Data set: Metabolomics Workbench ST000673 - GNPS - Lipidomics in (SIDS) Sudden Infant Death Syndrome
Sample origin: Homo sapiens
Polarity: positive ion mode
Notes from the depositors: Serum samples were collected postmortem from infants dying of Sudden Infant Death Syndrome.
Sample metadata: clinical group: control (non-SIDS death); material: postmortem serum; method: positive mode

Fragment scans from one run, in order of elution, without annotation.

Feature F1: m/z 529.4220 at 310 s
> 60 % at m/z 59.0613,139.1195.
25–60 % at m/z 59.0705,469.3482.

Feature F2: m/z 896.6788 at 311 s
> 60 % at m/z 896.6738.
5–25 % at m/z 697.5332,698.5291,785.4901.
≤ 5 % at m/z 173.1543,184.0720,231.1921,233.1739,327.7585,619.5117,638.4346,652.5234,694.5267,784.4788,834.9473,836.4202,838.5564,861.5468,862.5282,879.5397,879.5828,888.1561.

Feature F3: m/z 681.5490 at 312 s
> 60 % at m/z 681.5500.
25–60 % at m/z 622.4737.
5–25 % at m/z 498.4833.
≤ 5 % at m/z 468.4741,474.4691,492.4709,621.3089,664.4454,664.4996.

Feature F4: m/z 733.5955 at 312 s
> 60 % at m/z 675.5416.
25–60 % at m/z 184.0728.
5–25 % at m/z 733.5877.

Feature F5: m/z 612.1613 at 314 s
> 60 % at m/z 281.0528,297.0817,355.0681,612.1628.
25–60 % at m/z 223.0603,595.1320.
5–25 % at m/z 207.0323,266.9994,371.0927,373.0794,487.0655.
≤ 5 % at m/z 265.0200,299.0607,457.0042.

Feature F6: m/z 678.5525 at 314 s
> 60 % at m/z 678.5516.
25–60 % at m/z 184.0724.
5–25 % at m/z 185.0755,186.0773.
≤ 5 % at m/z 124.9998,187.0792,618.1625,618.1857,660.5455,675.5411.

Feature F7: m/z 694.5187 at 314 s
> 60 % at m/z 694.5147.
5–25 % at m/z 474.4651,492.4727,579.5306,664.9786.
≤ 5 % at m/z 74.0999,86.0976,219.1729,252.2319,280.2621,327.2895,346.0137,448.7799,449.2723,493.4784,610.3827,621.3478,654.4174,665.4760,692.3027.

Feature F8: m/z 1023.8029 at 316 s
> 60 % at m/z 675.5465,697.5206,1023.7977.
25–60 % at m/z 633.5087.
5–25 % at m/z 184.0723,633.1738,638.4500,675.5811,697.4960,697.5555,698.5026,698.5364,725.5370.

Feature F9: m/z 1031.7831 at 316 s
> 60 % at m/z 1031.7819.
5–25 % at m/z 638.4535,694.5089,697.5301.
≤ 5 % at m/z 184.0732,411.3084,474.4692,514.4565,697.5151,697.5685,698.4991,698.5679.

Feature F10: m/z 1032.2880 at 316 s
> 60 % at m/z 1032.2844.
5–25 % at m/z 697.5111.
≤ 5 % at m/z 514.4661,694.5132,695.0317,698.5317,771.0110,780.5638,838.4905.

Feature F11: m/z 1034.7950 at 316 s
> 60 % at m/z 697.5230.
25–60 % at m/z 1034.7795.
5–25 % at m/z 638.4534,643.3409,644.3275,698.5007.
≤ 5 % at m/z 414.2686,514.4447,643.2812.

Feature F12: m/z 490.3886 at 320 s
> 60 % at m/z 100.1135,490.3913.
25–60 % at m/z 165.0913.
5–25 % at m/z 429.3735.
≤ 5 % at m/z 55.0610,83.0876,149.0212,205.1176,205.1306,391.2865.

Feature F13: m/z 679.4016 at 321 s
> 60 % at m/z 679.3937.
25–60 % at m/z 184.0730.
5–25 % at m/z 59.0633,185.0756,621.3466.
≤ 5 % at m/z 125.0006,619.1762.

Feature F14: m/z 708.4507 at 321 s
> 60 % at m/z 708.4419.
5–25 % at m/z 88.1135,525.5047,621.3394,649.4971.
≤ 5 % at m/z 415.1702,494.4895,495.4917,501.4799,518.4836,524.4962,593.5114,593.5419,617.1862,648.5129,650.4697,673.4902,691.4985.

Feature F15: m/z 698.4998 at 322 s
> 60 % at m/z 698.5085.
5–25 % at m/z 119.0851,515.4613,639.4553,653.4393.
≤ 5 % at m/z 385.2919,514.4605,519.3690,533.3516,638.1564,638.4523.

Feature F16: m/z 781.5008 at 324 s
> 60 % at m/z 781.5114.
25–60 % at m/z 335.1237,723.5370.
5–25 % at m/z 540.4720,664.4620.
≤ 5 % at m/z 184.0736,262.0456,469.3643,597.4745,598.4743,598.5013,640.5040,675.4145,722.4905,750.4893,763.4900.

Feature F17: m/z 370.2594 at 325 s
> 60 % at m/z 370.2586.
25–60 % at m/z 162.9470.
5–25 % at m/z 222.0188,262.2513,353.3419,361.2502.
≤ 5 % at m/z 69.0749,88.1131,100.1123,118.9189,127.0907,136.9297,175.1477,222.0319,252.1504,265.1682,283.1739,294.2185,325.2737,325.2881,335.3372.

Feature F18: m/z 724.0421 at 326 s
> 60 % at m/z 540.4725,541.4771,664.4651,665.4701.
5–25 % at m/z 724.0460.
≤ 5 % at m/z 146.9816,500.4790,518.4831,519.4918.

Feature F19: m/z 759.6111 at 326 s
> 60 % at m/z 184.0726,701.5612.
5–25 % at m/z 185.0768,699.5248.
≤ 5 % at m/z 165.0940,618.5333,640.4735,699.5552,701.4929,741.5474.

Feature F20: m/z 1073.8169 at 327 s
> 60 % at m/z 723.5356.
25–60 % at m/z 1073.8159.
5–25 % at m/z 469.3682,540.4791,616.1776,627.4099,664.4530,664.4681,724.5419.
≤ 5 % at m/z 584.2487,627.3445,627.4630,723.5000.

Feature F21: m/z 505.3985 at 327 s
> 60 % at m/z 59.0634,505.3939.
5–25 % at m/z 165.0898,503.8190.
≤ 5 % at m/z 470.3624,472.3833,503.8427.

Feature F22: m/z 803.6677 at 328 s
> 60 % at m/z 803.6614.
5–25 % at m/z 184.0734,413.2687.
≤ 5 % at m/z 124.9988,185.0768,219.1737,220.1789,221.1797,340.2328,618.5145,785.5926,785.6388,786.5369.

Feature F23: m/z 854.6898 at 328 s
> 60 % at m/z 391.2837.
25–60 % at m/z 429.3719.
5–25 % at m/z 149.0240,167.0350,279.1535,408.3047,447.3612,616.2490,836.6088.
≤ 5 % at m/z 184.0701,261.1508,279.1647,464.4097,469.3668,723.4963,723.5427,724.5364,767.4368,837.3759.

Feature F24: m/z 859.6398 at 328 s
> 60 % at m/z 413.2664.
5–25 % at m/z 469.3666.

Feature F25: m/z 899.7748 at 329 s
> 60 % at m/z 453.3921,899.7648.
25–60 % at m/z 453.3316.
5–25 % at m/z 469.3799,697.5172,723.5392,725.5510,800.5062.
≤ 5 % at m/z 100.1135,219.1726,413.2629,435.3993,699.5353,711.5424,724.5533,882.6475.

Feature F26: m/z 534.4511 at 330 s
> 60 % at m/z 88.1136,534.4484.
5–25 % at m/z 88.0764,439.1317.
≤ 5 % at m/z 316.2711,369.0012,369.0229,397.0447,493.4490,517.3273.

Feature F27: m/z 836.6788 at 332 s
> 60 % at m/z 429.3709,651.5339,836.6711.
25–60 % at m/z 165.0892,778.5408.
5–25 % at m/z 184.0727,446.4002,776.4651,776.4913.
≤ 5 % at m/z 339.2915,365.3050,512.4960,650.5239,653.5043,749.5580,751.5606,774.4536,777.6024,801.5769,804.5532,818.5861,818.6177.

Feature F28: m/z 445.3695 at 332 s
> 60 % at m/z 445.3723.
25–60 % at m/z 428.3687.
5–25 % at m/z 165.0913,185.1155,186.1223,307.2976,403.3562,427.3569,427.3802.
≤ 5 % at m/z 121.1064,139.0759,139.1081,165.0547,189.0894,203.1075,205.1277,217.1196,289.2896,316.2576,399.3628,417.3769,428.3238.

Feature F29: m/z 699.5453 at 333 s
> 60 % at m/z 699.5421.
25–60 % at m/z 640.4635.
5–25 % at m/z 516.4730.
≤ 5 % at m/z 146.9802,494.4943,596.4302,639.1657,681.5489.

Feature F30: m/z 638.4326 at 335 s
> 60 % at m/z 638.4331.
25–60 % at m/z 621.3099.
5–25 % at m/z 88.1133,509.1863,565.2473.
≤ 5 % at m/z 271.2071,279.1192,335.1791,453.1239.

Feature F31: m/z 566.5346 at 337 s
> 60 % at m/z 566.5291.
25–60 % at m/z 59.0646,490.3900.
5–25 % at m/z 88.1152,430.3666,430.3935,489.4000.
≤ 5 % at m/z 84.0849,387.3477,490.4633,548.5163.

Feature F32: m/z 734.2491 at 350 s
> 60 % at m/z 616.1747.
5–25 % at m/z 674.2257,734.2499.
≤ 5 % at m/z 184.0735.

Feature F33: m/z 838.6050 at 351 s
> 60 % at m/z 653.5408,780.5524.
5–25 % at m/z 184.0728,651.5341,652.5355.

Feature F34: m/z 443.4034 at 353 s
> 60 % at m/z 369.3366.
25–60 % at m/z 85.0671,443.4066.
5–25 % at m/z 57.0724,59.0643,139.0755,193.0835,267.2762,285.2786,339.3209,383.3373,387.3502,401.3389,425.3984,426.3891.
≤ 5 % at m/z 95.0895,203.1145,339.0025,371.2631.

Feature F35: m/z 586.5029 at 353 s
> 60 % at m/z 88.1125,586.5049.
5–25 % at m/z 569.5032.
≤ 5 % at m/z 88.0776.

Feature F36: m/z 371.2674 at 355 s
> 60 % at m/z 371.2660.
25–60 % at m/z 162.9460,362.2602.
5–25 % at m/z 222.0230,264.2689.
≤ 5 % at m/z 59.0632,59.0747,71.0858,88.1108,95.0887,129.0562,163.9523,184.0667,191.0638,239.1498,240.0364,252.1501,259.1913,268.2688,294.2096.

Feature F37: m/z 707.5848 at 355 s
> 60 % at m/z 707.5867.
5–25 % at m/z 184.0733,185.0760,186.0776.
≤ 5 % at m/z 127.0001,187.0799,188.0793,651.5126,689.5661,704.5717.

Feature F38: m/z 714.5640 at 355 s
> 60 % at m/z 703.5746.
25–60 % at m/z 184.0728,542.4881,573.4864,666.4827.
5–25 % at m/z 667.4896,704.5745,714.5535.

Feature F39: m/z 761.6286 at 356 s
> 60 % at m/z 703.5740.
25–60 % at m/z 184.0729.
5–25 % at m/z 761.6216.

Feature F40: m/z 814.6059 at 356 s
> 60 % at m/z 629.5411,756.5529.
5–25 % at m/z 184.0726,627.5334,628.5335.
≤ 5 % at m/z 341.3061,342.3094,343.3109,631.4765,673.5226,806.5778.

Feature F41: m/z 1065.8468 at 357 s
> 60 % at m/z 703.5734,725.5545.
25–60 % at m/z 1065.8472.
5–25 % at m/z 184.0730,666.4819,704.5858.
≤ 5 % at m/z 542.4949.

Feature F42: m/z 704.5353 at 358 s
> 60 % at m/z 184.0726.
25–60 % at m/z 185.0753.
5–25 % at m/z 124.9999,686.5676,702.3249.
≤ 5 % at m/z 86.0979.

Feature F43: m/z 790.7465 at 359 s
> 60 % at m/z 369.3529.
25–60 % at m/z 404.3899,703.5756.
5–25 % at m/z 184.0731,605.5428,649.5100.
≤ 5 % at m/z 386.3785,604.5440,790.7445.

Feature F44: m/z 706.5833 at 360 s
> 60 % at m/z 706.5795.
25–60 % at m/z 184.0735.
5–25 % at m/z 185.0766,186.0776.
≤ 5 % at m/z 125.0001,187.0806,688.5705.

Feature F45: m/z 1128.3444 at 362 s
> 60 % at m/z 725.5523,1128.3297.
5–25 % at m/z 542.4971,645.4891,666.4644,666.4862,703.5633,703.5839,726.5619,782.5560,828.5443,828.5814.
≤ 5 % at m/z 184.0722,756.5607,769.4880,804.5608,1066.4733.

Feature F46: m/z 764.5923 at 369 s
> 60 % at m/z 706.5383.
5–25 % at m/z 184.0733,579.5349,623.5004.

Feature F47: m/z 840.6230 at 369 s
> 60 % at m/z 782.5690.
25–60 % at m/z 840.6125.
5–25 % at m/z 184.0734,655.5593.

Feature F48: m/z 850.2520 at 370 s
> 60 % at m/z 850.2525.
25–60 % at m/z 184.0721,355.0691,371.1035.
5–25 % at m/z 281.0536,341.0147,429.0951,445.1207,503.1068,665.5500,806.5713,815.2270.
≤ 5 % at m/z 223.0741,415.0414,519.1517,651.5465,665.5676,763.4487,790.4716,791.5356,806.5306,818.6145.

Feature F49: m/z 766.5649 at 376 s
> 60 % at m/z 625.5123.
5–25 % at m/z 581.5424,623.5048,624.5080.
≤ 5 % at m/z 184.0742.

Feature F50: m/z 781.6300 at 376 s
> 60 % at m/z 184.0740.
5–25 % at m/z 722.4832,732.5491,733.5667,754.5396,764.5383.
≤ 5 % at m/z 185.0786,550.3318,579.5300,597.4797,598.4957,755.5408,756.5420,763.6008,764.5113.

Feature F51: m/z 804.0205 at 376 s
> 60 % at m/z 184.0745,782.5711,783.5742.
25–60 % at m/z 621.4851,784.5690.
5–25 % at m/z 185.0751,745.4802.
≤ 5 % at m/z 125.0004,804.0115.

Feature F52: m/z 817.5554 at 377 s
> 60 % at m/z 184.0730,806.5635.
25–60 % at m/z 759.5704,783.5767.
5–25 % at m/z 185.0772,632.5541,645.4939,676.5399,717.5801,717.5969,769.4762,769.5067,782.5622,784.5716,785.5790,804.5384,805.5386,807.5526,807.5799,808.5754,809.5820,809.6116.

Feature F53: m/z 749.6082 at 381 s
> 60 % at m/z 361.2749,362.2773,749.6117.
25–60 % at m/z 184.0728,388.2628,389.2654,608.5126.
5–25 % at m/z 203.1816,485.2880,731.5244.
≤ 5 % at m/z 185.0746,204.1856,269.2266,291.2857,463.3032,484.2838,556.5044,597.5023,607.5113,739.5829,740.5576,740.5858.

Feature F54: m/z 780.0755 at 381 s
> 60 % at m/z 758.5684,759.5715.
25–60 % at m/z 184.0730,760.5753.
5–25 % at m/z 185.0763,597.4828,721.4728.
≤ 5 % at m/z 575.5031.

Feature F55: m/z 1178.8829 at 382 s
> 60 % at m/z 758.5671,782.5690.
25–60 % at m/z 759.5686,783.5728.
5–25 % at m/z 184.0726,806.5686,807.5726,808.5850.
≤ 5 % at m/z 760.5815,784.5756.

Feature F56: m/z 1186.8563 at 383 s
> 60 % at m/z 758.5687,782.5670.
25–60 % at m/z 759.5707,783.5767,809.5801,1186.8622.
5–25 % at m/z 184.0747,758.5360,760.5773,781.5466,783.5436,784.5789,804.5534,805.5458,806.5754,808.5738,808.5979,831.5577,832.5784,833.5959,858.6082,1148.8234.

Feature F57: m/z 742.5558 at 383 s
> 60 % at m/z 601.5088.
5–25 % at m/z 314.2763,599.5019,600.5067.
≤ 5 % at m/z 184.0731,313.2727,315.2798.

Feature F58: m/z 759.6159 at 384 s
> 60 % at m/z 184.0722.
25–60 % at m/z 185.0748.
5–25 % at m/z 124.9999,184.9611,757.1444.
≤ 5 % at m/z 86.0980,184.8563,497.3427,576.5048.

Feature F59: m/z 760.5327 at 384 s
> 60 % at m/z 184.0727.
25–60 % at m/z 185.0756,186.0775.
5–25 % at m/z 125.0000,758.1407.
≤ 5 % at m/z 86.0980,497.3427.

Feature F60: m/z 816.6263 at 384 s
> 60 % at m/z 758.5693.
5–25 % at m/z 184.0728,631.5659.
≤ 5 % at m/z 675.5325,808.5853.
